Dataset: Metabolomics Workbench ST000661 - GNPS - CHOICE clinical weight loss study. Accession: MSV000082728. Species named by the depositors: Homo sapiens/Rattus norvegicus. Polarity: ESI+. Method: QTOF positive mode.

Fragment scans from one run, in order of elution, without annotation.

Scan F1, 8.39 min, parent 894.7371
(894.7321, 100)
(549.4875, 29)
(719.5816, 14)
(843.7044, 12)
(587.4670, 12)
(615.4968, 11)
(589.4816, 9)
(561.4504, 8)
(184.0743, 5)
(463.3395, 3)
(603.4603, 3)
(277.2172, 3)
(859.7018, 3)
(491.3717, 2)
(876.7160, 2)
(493.3884, 2)
(621.4723, 2)
(825.6966, 2)
(465.3598, 2)
(467.3740, 2)
(439.3416, 2)
(631.4907, 2)
(605.4778, 2)
(877.7076, 2)
(891.8992, 2)
(505.3887, 1)
(577.4456, 1)
(293.2116, 1)

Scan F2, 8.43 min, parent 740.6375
(740.6311, 100)
(467.3729, 55)
(551.5008, 23)
(607.5588, 16)
(579.5328, 16)
(439.3380, 9)
(599.5049, 8)
(606.5515, 6)
(439.3087, 6)
(563.5040, 4)
(440.3435, 4)
(438.3250, 4)
(441.3480, 3)
(467.3324, 3)
(738.1816, 3)
(437.3214, 2)
(453.3511, 2)
(155.1085, 2)
(565.5189, 2)
(239.2353, 2)
(591.5236, 1)
(605.5468, 1)
(361.2781, 1)
(549.4858, 1)
(591.5408, 1)
(577.5275, 1)
(313.2721, 1)
(738.2659, 1)

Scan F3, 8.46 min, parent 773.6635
(773.6587, 100)
(495.4398, 25)
(573.4850, 20)
(517.4230, 18)
(261.2221, 15)
(755.6505, 12)
(545.4537, 8)
(517.3896, 7)
(243.2095, 4)
(551.4993, 4)
(317.2475, 3)
(601.5171, 3)
(491.3763, 2)
(489.3928, 2)
(493.3853, 2)
(313.2747, 2)
(257.2136, 1)
(577.5226, 1)
(575.5005, 1)
(499.4479, 1)
(490.3577, 1)
(443.3844, 1)
(489.3576, 1)
(471.4192, 1)
(149.1323, 1)
(239.2385, 1)
(163.1501, 1)
(580.5403, 1)

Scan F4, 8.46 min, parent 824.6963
(495.4410, 100)
(824.6932, 94)
(589.4818, 51)
(533.4193, 46)
(773.6636, 33)
(789.6582, 26)
(561.4509, 23)
(277.2166, 19)
(573.4869, 18)
(517.4245, 17)
(806.6841, 15)
(771.6462, 12)
(261.2216, 12)
(505.3868, 10)
(545.4532, 9)
(617.5135, 8)
(755.6500, 7)
(259.2055, 4)
(665.5349, 4)
(243.2110, 4)
(313.2750, 3)
(467.3715, 3)
(489.3937, 3)
(333.2444, 3)
(601.5180, 3)
(183.1744, 2)
(317.2467, 2)
(257.2120, 2)

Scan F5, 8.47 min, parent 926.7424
(926.7393, 100)
(629.4767, 26)
(908.7314, 20)
(599.5023, 10)
(891.7036, 6)
(909.7162, 5)
(875.7095, 5)
(577.5181, 4)
(293.2118, 4)
(597.4859, 3)
(613.4803, 3)
(611.4656, 3)
(923.7943, 2)
(873.6926, 2)
(890.7214, 2)
(808.6415, 2)
(670.5028, 1)
(644.4885, 1)
(791.6149, 1)
(838.6211, 1)
(627.4594, 1)
(880.7349, 1)
(770.6237, 1)
(595.4717, 1)
(332.2230, 1)
(314.2115, 1)
(652.4935, 1)
(631.4934, 1)

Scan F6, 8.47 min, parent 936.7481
(936.7465, 100)
(575.5027, 44)
(503.3729, 22)
(479.3727, 15)
(491.3730, 15)
(467.3728, 13)
(551.5025, 10)
(517.3881, 7)
(493.3878, 7)
(505.3884, 5)
(313.2746, 5)
(529.3884, 4)
(933.7741, 4)
(629.4755, 3)
(337.2744, 3)
(577.5184, 3)
(663.4821, 3)
(465.3560, 3)
(537.3778, 2)
(477.3575, 2)
(867.7060, 2)
(539.3925, 2)
(545.3820, 2)
(263.2374, 2)
(513.3771, 2)
(239.2375, 2)
(527.3911, 2)
(461.3623, 2)

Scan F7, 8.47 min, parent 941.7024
(941.7065, 100)
(781.5936, 45)
(795.6061, 16)
(769.5934, 14)
(829.6129, 11)
(923.7210, 3)
(815.6011, 3)
(853.6135, 3)
(575.4987, 2)
(597.4872, 2)
(881.6940, 1)
(525.3531, 1)
(811.5991, 1)
(656.4963, 1)
(501.3531, 1)
(503.3739, 1)
(757.6041, 1)
(739.5778, 1)
(479.3738, 1)
(768.5828, 1)
(785.5920, 1)
(755.5776, 1)
(906.7181, 1)
(823.6334, 1)
(551.4998, 1)
(872.7367, 1)
(841.6305, 1)
(539.3719, 1)

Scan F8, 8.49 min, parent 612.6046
(612.6056, 100)
(264.2678, 88)
(262.2526, 29)
(577.5159, 8)
(339.2888, 4)
(313.2696, 4)
(265.2751, 3)
(264.2288, 2)
(260.2079, 1)
(610.6596, 1)
(313.2979, 1)

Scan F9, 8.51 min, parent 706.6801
(409.3314, 100)
(573.4863, 87)
(435.3471, 80)
(601.5177, 36)
(407.3161, 34)
(689.5684, 16)
(545.4557, 12)
(519.4396, 10)
(463.3773, 10)
(489.3931, 9)
(263.2373, 8)
(517.4247, 5)
(491.4090, 5)
(381.3001, 3)
(237.2223, 2)
(671.5652, 2)
(135.1183, 2)
(629.5462, 2)
(245.2271, 2)
(121.1019, 2)
(704.3439, 1)
(95.0878, 1)
(81.0726, 1)
(265.2526, 1)
(99.0817, 1)
(379.2856, 1)
(571.6822, 1)
(123.1177, 1)

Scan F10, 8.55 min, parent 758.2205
(758.2204, 100)
(281.0515, 31)
(503.1072, 22)
(341.0179, 16)
(429.0877, 15)
(355.0697, 10)
(415.0365, 10)
(221.0846, 6)
(147.0665, 4)
(326.9650, 4)
(207.0321, 3)
(267.0000, 2)
(299.0627, 2)
(755.8077, 2)
(295.1033, 1)
(475.0035, 1)
(400.9846, 1)
(73.0503, 1)
(369.1250, 1)
(359.0286, 1)
(324.9896, 1)
(265.0192, 1)
(563.0739, 1)
(741.2009, 1)

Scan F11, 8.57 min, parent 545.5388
(545.5405, 100)
(527.5278, 93)
(317.2490, 9)
(263.2384, 5)
(319.3060, 4)
(285.2428, 4)
(135.1207, 4)
(261.2236, 3)
(243.2101, 3)
(93.0722, 3)
(317.2893, 3)
(147.1154, 3)
(121.1018, 2)
(149.1341, 2)
(79.0596, 2)
(95.0861, 2)
(131.0878, 2)
(81.0695, 2)
(135.0837, 2)
(543.7287, 2)
(67.0597, 2)
(119.0873, 2)
(457.4503, 2)
(111.1201, 2)
(109.1055, 2)
(57.0738, 2)
(373.3546, 2)
(145.1010, 1)

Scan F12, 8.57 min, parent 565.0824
(371.0543, 100)
(195.0362, 28)
(329.0102, 17)
(310.9976, 7)
(565.0869, 6)
(116.9695, 5)
(353.0458, 4)
(268.9493, 4)
(369.8881, 3)
(237.0829, 1)
(159.0152, 1)
(252.9535, 1)
(134.9799, 1)

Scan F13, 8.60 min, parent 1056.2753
(1056.2731, 100)
(355.0695, 24)
(371.1013, 24)
(445.1181, 16)
(429.0879, 13)
(341.0182, 7)
(281.0516, 6)
(519.1391, 3)
(266.9993, 3)
(503.1107, 2)
(297.0822, 2)
(223.0643, 1)
(207.0316, 1)
(593.1525, 1)
(299.0604, 1)
(823.6422, 1)
(595.1409, 1)
(147.0668, 1)
(415.0269, 1)

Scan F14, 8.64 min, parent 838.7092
(838.7046, 100)
(509.4549, 34)
(803.6832, 14)
(575.4670, 11)
(561.4519, 9)
(787.6783, 9)
(658.6503, 7)
(547.4329, 6)
(820.6953, 6)
(589.4828, 6)
(577.5156, 6)
(277.2194, 5)
(479.3724, 4)
(545.4589, 4)
(531.4423, 4)
(559.4699, 3)
(261.2227, 3)
(653.5498, 3)
(603.5068, 3)
(573.4860, 3)
(821.7125, 3)
(785.6597, 2)
(533.4196, 2)
(539.3905, 2)
(565.4752, 2)
(184.0741, 2)
(576.5020, 2)
(564.4749, 2)

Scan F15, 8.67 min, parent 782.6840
(782.6761, 100)
(577.5151, 77)
(184.0744, 46)
(509.4206, 34)
(549.4855, 32)
(565.4805, 18)
(537.4512, 18)
(495.4390, 17)
(593.5098, 12)
(765.6575, 11)
(481.3499, 11)
(467.4102, 10)
(461.3607, 10)
(575.5018, 10)
(526.4171, 9)
(491.4099, 9)
(576.5029, 8)
(551.4998, 8)
(465.3932, 8)
(765.6042, 7)
(313.2721, 6)
(599.5050, 6)
(339.2882, 6)
(552.5045, 6)
(523.4700, 6)
(780.1182, 6)
(509.3804, 5)
(747.6411, 5)

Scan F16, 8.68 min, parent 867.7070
(867.7046, 100)
(849.6948, 25)
(613.4822, 23)
(573.4872, 13)
(587.4670, 12)
(767.6166, 4)
(611.4656, 3)
(277.2179, 3)
(595.4699, 3)
(589.4808, 2)
(557.4553, 2)
(539.4443, 2)
(753.6012, 2)
(727.5879, 2)
(864.9575, 2)
(531.4399, 1)
(631.4913, 1)
(311.2591, 1)
(585.4505, 1)
(743.5814, 1)
(615.4968, 1)
(695.5955, 1)
(521.4351, 1)
(571.4736, 1)
(729.5999, 1)
(839.7094, 1)
(475.3795, 1)
(529.3857, 1)

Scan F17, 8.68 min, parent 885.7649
(629.4769, 100)
(605.4763, 62)
(575.5023, 51)
(867.7048, 31)
(293.2125, 22)
(868.7065, 16)
(631.4926, 15)
(603.4606, 15)
(574.4887, 8)
(614.4846, 7)
(850.6947, 7)
(588.4680, 6)
(785.6451, 6)
(573.4879, 6)
(613.4819, 5)
(587.4646, 4)
(577.5184, 3)
(277.2176, 2)
(745.6089, 2)
(849.6984, 2)
(611.4660, 2)
(768.6179, 2)
(275.2017, 2)
(728.5851, 1)
(466.3602, 1)
(551.5037, 1)
(313.2762, 1)
(589.4785, 1)

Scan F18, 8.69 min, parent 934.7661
(846.6284, 100)
(916.7061, 55)
(917.7140, 24)
(575.5032, 18)
(845.6246, 16)
(899.7537, 12)
(589.5167, 10)
(613.4822, 9)
(603.5327, 7)
(617.5084, 6)
(654.4830, 6)
(834.6555, 5)
(449.3255, 5)
(425.3267, 4)
(615.4962, 4)
(881.7458, 4)
(816.6246, 4)
(491.3751, 4)
(931.7529, 4)
(863.6361, 3)
(616.4973, 3)
(619.5144, 3)
(818.6364, 3)
(883.7358, 3)
(768.5931, 3)
(817.6246, 3)
(834.6225, 3)
(637.4791, 3)

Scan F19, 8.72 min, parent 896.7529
(896.7444, 100)
(589.4815, 26)
(551.5023, 25)
(721.5958, 10)
(878.7231, 9)
(845.7188, 8)
(467.3719, 7)
(605.4747, 5)
(615.4909, 3)
(616.4920, 3)
(505.3884, 3)
(277.2163, 2)
(614.4865, 2)
(561.4833, 2)
(313.2745, 2)
(506.3976, 1)
(491.4089, 1)
(796.6438, 1)
(602.5161, 1)
(879.7371, 1)
(861.7138, 1)
(893.8937, 1)
(601.5121, 1)
(613.4818, 1)
(827.7090, 1)
(600.5047, 1)
(617.5132, 1)
(623.4855, 1)

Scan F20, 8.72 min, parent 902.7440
(629.4758, 100)
(902.7400, 75)
(605.4757, 66)
(575.5021, 61)
(867.7049, 36)
(851.7097, 31)
(573.4862, 29)
(293.2113, 26)
(613.4803, 16)
(885.7164, 16)
(587.4649, 12)
(849.6938, 12)
(611.4639, 9)
(884.7288, 9)
(631.4911, 8)
(603.4594, 7)
(589.4794, 6)
(597.4851, 6)
(571.4696, 5)
(595.4695, 4)
(277.2158, 4)
(767.6180, 4)
(727.5844, 4)
(585.4464, 2)
(275.2000, 2)
(833.6979, 2)
(743.5793, 2)
(313.2726, 2)

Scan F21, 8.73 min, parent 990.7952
(990.7927, 100)
(577.5181, 24)
(921.7520, 13)
(939.7623, 10)
(683.5229, 10)
(657.5070, 10)
(605.5451, 8)
(879.7412, 6)
(603.5322, 6)
(604.5359, 4)
(867.7415, 3)
(601.4975, 2)
(345.2424, 2)
(339.2900, 2)
(327.2323, 2)
(955.7520, 2)
(639.4962, 2)
(579.5289, 2)
(665.5124, 2)
(655.5019, 1)
(313.2753, 1)
(627.5002, 1)
(937.7456, 1)
(855.6686, 1)
(576.5011, 1)
(611.4962, 1)
(531.4014, 1)
(599.4288, 1)

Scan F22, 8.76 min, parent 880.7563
(880.7452, 100)
(589.4815, 29)
(551.5019, 19)
(845.7197, 15)
(721.5965, 10)
(829.7162, 4)
(827.7077, 4)
(739.6570, 3)
(549.4794, 3)
(277.2165, 2)
(862.7381, 2)
(600.4984, 2)
(617.5060, 2)
(548.4725, 2)
(599.4916, 2)
(601.5117, 2)
(598.4913, 1)
(577.5146, 1)
(467.3729, 1)
(863.7335, 1)
(507.4028, 1)
(607.4935, 1)
(313.2733, 1)
(877.9425, 1)
(491.4088, 1)
(547.4677, 1)
(561.4479, 1)
(561.4846, 1)

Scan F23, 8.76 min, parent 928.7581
(613.4799, 100)
(877.7245, 99)
(599.5004, 78)
(893.7195, 62)
(928.7549, 55)
(629.4752, 49)
(631.4907, 44)
(875.7095, 39)
(597.4854, 39)
(601.5162, 34)
(910.7460, 27)
(793.6331, 21)
(753.6011, 14)
(277.2167, 12)
(491.3723, 12)
(595.4698, 11)
(293.2116, 11)
(911.7308, 10)
(337.2739, 10)
(615.4956, 9)
(859.7153, 7)
(611.4650, 7)
(529.3874, 6)
(769.5948, 6)
(261.2219, 6)
(263.2374, 5)
(475.3768, 5)
(539.4445, 5)

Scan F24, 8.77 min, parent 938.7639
(938.7617, 100)
(577.5178, 57)
(493.3880, 26)
(505.3883, 24)
(467.3727, 22)
(479.3724, 15)
(539.3932, 7)
(519.4031, 7)
(313.2740, 5)
(553.4080, 5)
(339.2892, 4)
(513.3776, 4)
(531.4030, 4)
(935.7870, 4)
(812.6586, 3)
(527.3937, 3)
(665.4957, 3)
(565.4080, 3)
(463.3776, 3)
(437.3634, 3)
(265.2525, 3)
(509.3810, 2)
(639.4825, 2)
(491.3713, 2)
(826.6730, 2)
(239.2372, 2)
(575.5012, 2)
(155.1073, 2)

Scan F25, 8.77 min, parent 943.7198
(943.7257, 100)
(783.6091, 38)
(771.6074, 22)
(831.6296, 19)
(797.6237, 14)
(817.6159, 5)
(577.5166, 4)
(925.7294, 3)
(599.5002, 2)
(813.6173, 2)
(883.7214, 2)
(493.3869, 1)
(515.3692, 1)
(505.3927, 1)
(467.3712, 1)
(658.5156, 1)
(926.7452, 1)
(741.5959, 1)
(527.3702, 1)
(671.5156, 1)
(938.7397, 1)
(539.3904, 1)
(479.3732, 1)
(489.3568, 1)
(541.3829, 1)
(663.4929, 1)
(461.3576, 1)
(787.6138, 1)

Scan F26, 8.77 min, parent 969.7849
(809.6261, 100)
(823.6401, 32)
(857.6458, 8)
(797.6254, 8)
(909.7255, 7)
(59.0647, 6)
(951.7735, 4)
(783.6052, 3)
(527.3711, 3)
(951.7341, 3)
(966.6882, 2)
(603.5331, 2)
(541.3854, 2)
(881.6479, 2)
(853.6414, 2)
(843.6243, 1)
(625.5286, 1)
(869.6417, 1)

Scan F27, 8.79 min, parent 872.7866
(616.5007, 100)
(578.5203, 67)
(590.4850, 59)
(184.0742, 51)
(615.4951, 46)
(577.5167, 36)
(854.7283, 30)
(589.4802, 27)
(277.2175, 14)
(748.6178, 10)
(855.7000, 9)
(561.4854, 8)
(278.2206, 7)
(613.4812, 6)
(575.4645, 5)
(758.6354, 5)
(837.6914, 4)
(687.6243, 4)
(772.6475, 4)
(313.2740, 4)
(491.3737, 4)
(492.3827, 3)
(599.5053, 3)
(575.4979, 2)
(339.2899, 2)

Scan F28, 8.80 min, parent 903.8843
(852.7131, 100)
(868.7068, 85)
(576.5058, 79)
(575.5018, 47)
(612.4681, 43)
(850.6963, 42)
(885.7352, 36)
(630.4785, 32)
(588.4689, 26)
(574.4890, 20)
(611.4663, 19)
(596.4706, 18)
(606.4779, 17)
(886.7208, 15)
(629.4771, 14)
(587.4676, 14)
(572.4745, 10)
(810.6692, 10)
(275.2010, 9)
(573.4860, 9)
(605.4771, 9)
(604.4637, 8)
(602.5190, 8)
(586.4518, 8)
(614.4857, 8)
(632.4964, 8)
(595.4720, 7)
(590.4852, 7)

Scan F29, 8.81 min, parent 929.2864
(877.7250, 100)
(893.7214, 95)
(613.4813, 90)
(599.5026, 70)
(629.4760, 57)
(601.5176, 46)
(631.4911, 45)
(875.7112, 35)
(597.4854, 35)
(910.7493, 27)
(293.2128, 17)
(611.4668, 13)
(911.7341, 11)
(753.6056, 11)
(491.3731, 11)
(615.4966, 11)
(595.4705, 10)
(277.2159, 9)
(894.7225, 8)
(337.2758, 7)
(878.7298, 6)
(793.6339, 6)
(577.5187, 6)
(859.7155, 5)
(614.4835, 5)
(769.5993, 5)
(261.2212, 4)
(589.4802, 4)

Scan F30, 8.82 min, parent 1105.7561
(1105.7657, 100)
(195.0366, 77)
(1087.7573, 14)
(468.3821, 8)
(116.9683, 6)
(579.5283, 5)
(577.5190, 5)
(940.7588, 5)
(1087.7284, 5)
(911.7581, 5)
(578.5201, 5)
(1087.8071, 4)
(1087.8455, 3)
(1087.7844, 3)
(495.3805, 3)
(491.3707, 3)
(601.5009, 2)
(922.7607, 2)
(134.9794, 2)
(493.3944, 2)
(339.2993, 2)
(658.5161, 1)
(599.5081, 1)
(313.2719, 1)
(469.3678, 1)
(963.7798, 1)
(196.0478, 1)
(321.2327, 1)

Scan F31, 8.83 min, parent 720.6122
(720.6102, 100)
(423.3485, 20)
(615.5297, 14)
(407.3185, 13)
(601.5179, 13)
(421.3311, 8)
(703.5827, 5)
(587.5095, 4)
(425.3610, 3)
(579.5369, 2)
(463.3729, 2)
(447.3499, 2)
(263.2408, 2)
(718.3185, 2)
(492.3870, 2)
(435.3424, 2)
(184.0737, 2)
(464.3456, 2)
(409.3321, 2)
(337.2728, 2)
(547.4803, 1)
(491.4129, 1)
(620.6262, 1)
(461.3626, 1)
(575.4968, 1)
(559.4706, 1)
(475.3785, 1)
(154.1233, 1)

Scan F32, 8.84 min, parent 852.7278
(523.4717, 100)
(852.7220, 70)
(561.4508, 59)
(589.4820, 58)
(801.6937, 29)
(817.6894, 23)
(545.4550, 22)
(573.4865, 20)
(277.2169, 17)
(834.7153, 14)
(799.6784, 12)
(261.2220, 9)
(783.6841, 7)
(243.2110, 4)
(259.2061, 4)
(617.5128, 4)
(313.2742, 4)
(533.4199, 4)
(693.5649, 3)
(285.2428, 3)
(467.3723, 3)
(439.3405, 3)
(333.2430, 3)
(505.3893, 3)
(477.3571, 2)
(317.2483, 2)
(211.2067, 2)
(543.4378, 2)

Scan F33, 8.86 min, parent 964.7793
(964.7787, 100)
(603.5348, 40)
(493.3886, 26)
(577.5177, 8)
(505.3876, 8)
(539.3942, 7)
(553.4092, 7)
(579.5311, 7)
(503.3731, 5)
(339.2900, 5)
(491.3733, 5)
(519.4030, 5)
(531.4020, 4)
(507.4042, 4)
(495.4043, 4)
(463.3789, 3)
(565.4097, 3)
(838.6713, 3)
(578.5226, 3)
(265.2532, 3)
(852.6910, 2)
(535.3991, 2)
(961.7137, 2)
(517.3893, 2)
(665.4976, 2)
(229.1437, 2)
(155.1077, 2)
(601.5217, 1)

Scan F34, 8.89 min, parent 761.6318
(505.3873, 100)
(533.4185, 66)
(549.4850, 64)
(479.3715, 50)
(507.4062, 50)
(184.0728, 43)
(743.6108, 18)
(744.6177, 13)
(439.3561, 9)
(715.5479, 9)
(715.5313, 8)
(481.3786, 7)
(491.3740, 7)
(438.3665, 7)
(265.2510, 4)
(185.0787, 4)
(575.5116, 4)
(195.1399, 4)
(743.6796, 4)
(547.4725, 4)
(149.1347, 3)
(81.0732, 3)
(477.3508, 3)
(577.5099, 3)
(551.5071, 3)
(237.2226, 3)
(493.4211, 3)
(485.3545, 3)

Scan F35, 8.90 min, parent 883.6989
(883.6991, 100)
(865.6863, 17)
(795.6110, 14)
(743.5748, 5)
(866.6971, 3)
(714.5742, 3)
(627.4612, 3)
(549.4880, 3)
(630.4825, 3)
(713.5668, 3)
(575.5056, 1)
(571.4681, 1)
(592.4995, 1)
(601.4396, 1)
(848.7344, 1)
(591.4944, 1)
(551.4987, 1)
(561.4437, 1)
(603.4617, 1)
(615.4957, 1)
(643.4873, 1)
(335.2169, 1)
(629.4730, 1)
(794.6036, 1)
(731.5778, 1)
(589.4821, 1)
(605.4788, 1)
(193.1220, 1)

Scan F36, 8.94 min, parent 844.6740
(550.4903, 100)
(588.4709, 94)
(826.6984, 73)
(195.0358, 71)
(616.4985, 64)
(549.4868, 60)
(590.4864, 46)
(827.7067, 45)
(587.4655, 40)
(562.4523, 35)
(589.4818, 29)
(277.2165, 21)
(615.4940, 21)
(561.4510, 15)
(571.4724, 10)
(704.5894, 9)
(184.0728, 9)
(278.2196, 9)
(548.4741, 9)
(547.4730, 8)
(720.5859, 7)
(545.4586, 7)
(573.4885, 6)
(809.6976, 6)
(577.5163, 5)
(313.2714, 5)
(116.9678, 5)
(564.4647, 5)

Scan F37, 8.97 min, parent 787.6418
(787.6464, 100)
(531.4034, 63)
(507.4041, 23)
(575.5029, 18)
(769.6320, 16)
(184.0734, 8)
(533.4221, 3)
(505.3958, 2)
(513.3881, 2)
(551.4993, 2)
(530.3902, 2)
(457.3722, 2)
(313.2690, 1)
(530.4262, 1)
(439.3658, 1)
(770.6306, 1)
(475.3747, 1)
(673.5367, 1)
(741.5677, 1)
(417.3032, 1)
(263.2356, 1)
(245.2258, 1)
(577.5124, 1)
(529.7507, 1)
(269.1749, 1)
(185.0786, 1)
(549.4778, 1)
(201.1737, 1)

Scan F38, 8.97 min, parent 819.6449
(819.6426, 100)
(591.4886, 51)
(563.4557, 43)
(562.4535, 32)
(590.4885, 26)
(523.4707, 13)
(549.4823, 12)
(577.5148, 12)
(801.6372, 10)
(524.4821, 9)
(520.4049, 8)
(537.4101, 8)
(561.4377, 8)
(551.4951, 7)
(589.4996, 7)
(184.0739, 6)
(479.3738, 6)
(296.2282, 6)
(802.7122, 6)
(545.4587, 6)
(525.4714, 6)
(618.5009, 5)
(817.0496, 5)
(493.3903, 5)
(353.2603, 5)
(519.4044, 4)
(185.1356, 4)
(295.2372, 4)

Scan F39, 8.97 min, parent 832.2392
(832.2385, 100)
(355.0707, 41)
(281.0520, 15)
(221.0849, 8)
(429.0870, 7)
(503.1074, 7)
(341.0185, 6)
(415.0363, 6)
(266.9996, 4)
(577.1235, 4)
(400.9848, 2)
(815.2132, 2)
(326.9666, 2)
(207.0325, 2)
(147.0663, 2)
(489.0551, 2)
(295.1021, 1)
(299.0641, 1)
(829.5906, 1)
(369.1233, 1)
(73.0503, 1)
(537.4856, 1)

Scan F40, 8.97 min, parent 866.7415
(866.7402, 100)
(537.4872, 56)
(575.4666, 37)
(589.4813, 33)
(831.7097, 24)
(815.7082, 22)
(559.4727, 12)
(573.4840, 11)
(848.7296, 10)
(277.2170, 9)
(813.6974, 8)
(261.2206, 5)
(603.4951, 4)
(561.4481, 3)
(797.7029, 3)
(577.5109, 3)
(259.2055, 3)
(551.4987, 3)
(505.3922, 3)
(849.7475, 3)
(587.5029, 2)
(313.2768, 2)
(243.2120, 2)
(491.3716, 2)
(550.4883, 2)
(299.2571, 2)
(545.4583, 2)
(557.4678, 2)

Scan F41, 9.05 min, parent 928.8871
(575.5024, 100)
(893.7224, 48)
(877.7260, 37)
(601.5190, 32)
(910.7481, 20)
(631.4925, 17)
(875.7116, 14)
(613.4812, 14)
(629.4764, 13)
(637.4807, 13)
(911.7339, 10)
(549.4860, 10)
(577.5178, 9)
(599.5029, 8)
(611.4639, 6)
(313.2740, 5)
(301.2155, 4)
(621.4870, 4)
(655.4933, 4)
(597.4896, 4)
(337.2737, 4)
(595.4728, 4)
(283.2056, 3)
(275.2011, 3)
(285.2213, 3)
(339.2896, 3)
(797.6282, 2)
(473.3635, 2)

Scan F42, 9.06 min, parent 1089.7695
(1089.7644, 100)
(195.0364, 25)
(116.9685, 2)
(895.7493, 1)
(825.6557, 1)
(811.6353, 1)
(601.5186, 1)

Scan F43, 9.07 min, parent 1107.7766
(1107.7740, 100)
(195.0361, 91)
(1089.7678, 24)
(116.9689, 6)
(134.9807, 1)
(1104.2263, 1)
(967.6468, 1)
(937.7316, 1)
(1073.7856, 1)

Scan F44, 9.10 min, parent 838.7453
(838.7362, 100)
(549.4869, 92)
(547.4697, 55)
(523.4702, 27)
(551.4987, 21)
(803.7100, 21)
(575.5035, 20)
(521.4541, 19)
(577.5148, 17)
(821.7184, 15)
(565.4739, 14)
(593.5065, 10)
(564.4692, 9)
(550.4915, 7)
(567.4915, 6)
(592.5013, 6)
(603.5342, 4)
(605.5436, 4)
(538.4528, 4)
(479.3755, 4)
(566.4844, 3)
(579.5200, 3)
(653.5519, 3)
(313.2746, 2)
(539.4559, 2)
(522.4569, 2)
(620.5353, 2)
(576.5037, 2)

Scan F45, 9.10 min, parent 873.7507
(873.7457, 100)
(617.5115, 21)
(855.7366, 20)
(589.4809, 10)
(579.5330, 9)
(575.5009, 7)
(856.7350, 7)
(591.4937, 6)
(616.5010, 6)
(577.5159, 6)
(599.5023, 4)
(601.5203, 4)
(573.4866, 3)
(576.5062, 3)
(590.4859, 3)
(277.2170, 3)
(578.5192, 3)
(593.5049, 2)
(313.2744, 2)
(615.4967, 2)
(600.5098, 2)
(337.2721, 1)
(603.5317, 1)
(688.6322, 1)
(574.4683, 1)
(619.5229, 1)
(339.2913, 1)
(561.4788, 1)

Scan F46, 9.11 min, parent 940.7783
(940.7755, 100)
(579.5337, 12)
(905.7535, 11)
(467.3708, 5)
(495.4041, 4)
(923.7657, 3)
(601.5163, 3)
(922.7568, 2)
(625.5186, 2)
(541.4096, 2)
(623.5030, 2)
(513.3761, 2)
(935.7234, 1)
(527.3949, 1)
(341.3055, 1)
(577.5165, 1)
(573.4873, 1)
(555.4240, 1)
(313.2735, 1)
(651.5367, 1)
(575.5024, 1)
(629.5387, 1)
(814.6772, 1)
(840.6967, 1)
(507.4012, 1)
(493.3889, 1)
(658.5175, 1)
(479.3728, 1)

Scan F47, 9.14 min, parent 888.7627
(888.7608, 100)
(615.4969, 29)
(871.7318, 26)
(589.4816, 24)
(577.5172, 20)
(788.6730, 16)
(591.4943, 13)
(575.5016, 13)
(853.7249, 12)
(601.5159, 8)
(870.7302, 6)
(277.2169, 5)
(617.5106, 4)
(599.5005, 4)
(590.4841, 4)
(573.4850, 3)
(614.4836, 3)
(576.5065, 3)
(771.6459, 2)
(603.5292, 2)
(597.4858, 2)
(549.4875, 2)
(571.4731, 2)
(800.6351, 1)
(313.2732, 1)
(632.4977, 1)
(259.2064, 1)
(339.2890, 1)

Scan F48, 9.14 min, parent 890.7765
(855.7418, 100)
(890.7725, 69)
(575.5026, 46)
(601.5179, 38)
(573.4872, 33)
(599.5024, 24)
(873.7487, 21)
(577.5178, 17)
(617.5105, 13)
(591.4921, 10)
(616.4949, 5)
(837.7315, 4)
(790.6820, 4)
(590.4833, 4)
(579.5259, 3)
(339.2892, 3)
(578.5190, 3)
(313.2743, 3)
(603.5308, 3)
(593.5059, 2)
(615.4964, 2)
(872.7550, 2)
(589.4807, 2)
(592.4995, 1)
(263.2383, 1)
(576.5060, 1)
(261.2222, 1)
(619.5187, 1)

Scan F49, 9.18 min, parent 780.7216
(780.7199, 100)
(577.5165, 68)
(549.4871, 25)
(262.2529, 17)
(507.4020, 15)
(437.3629, 15)
(500.4806, 14)
(411.3455, 11)
(523.4757, 9)
(521.4573, 7)
(551.5050, 7)
(502.4999, 4)
(763.6341, 4)
(264.2696, 4)
(778.2361, 3)
(745.6312, 3)
(495.4358, 3)
(601.5217, 2)
(265.2549, 2)
(481.3951, 2)
(361.2655, 1)
(409.3366, 1)
(465.3879, 1)
(280.2640, 1)
(605.5381, 1)
(247.2706, 1)
(392.2899, 1)
(389.3159, 1)

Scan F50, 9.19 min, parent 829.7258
(829.7239, 100)
(573.4858, 68)
(551.5021, 40)
(811.7153, 21)
(261.2216, 19)
(313.2725, 5)
(243.2119, 4)
(499.4491, 4)
(317.2479, 4)
(575.5020, 2)
(601.5192, 2)
(517.4587, 2)
(827.0903, 2)
(545.4555, 2)
(239.2377, 1)
(149.1333, 1)
(163.1481, 1)
(547.4734, 1)
(591.4927, 1)
(549.4854, 1)

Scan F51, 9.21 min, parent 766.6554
(766.6500, 100)
(493.3857, 63)
(467.3709, 52)
(577.5170, 42)
(439.3750, 16)
(575.5045, 16)
(463.3748, 14)
(547.4722, 12)
(491.4099, 11)
(437.3635, 11)
(519.4387, 9)
(468.3765, 9)
(625.5201, 7)
(603.5326, 6)
(265.2495, 3)
(551.5123, 3)
(465.3368, 2)
(263.2352, 2)
(155.1052, 2)
(313.2687, 2)
(239.2372, 2)
(465.3962, 2)
(552.5013, 2)
(109.1023, 2)
(184.0766, 2)
(123.1171, 1)
(549.4752, 1)
(495.4240, 1)
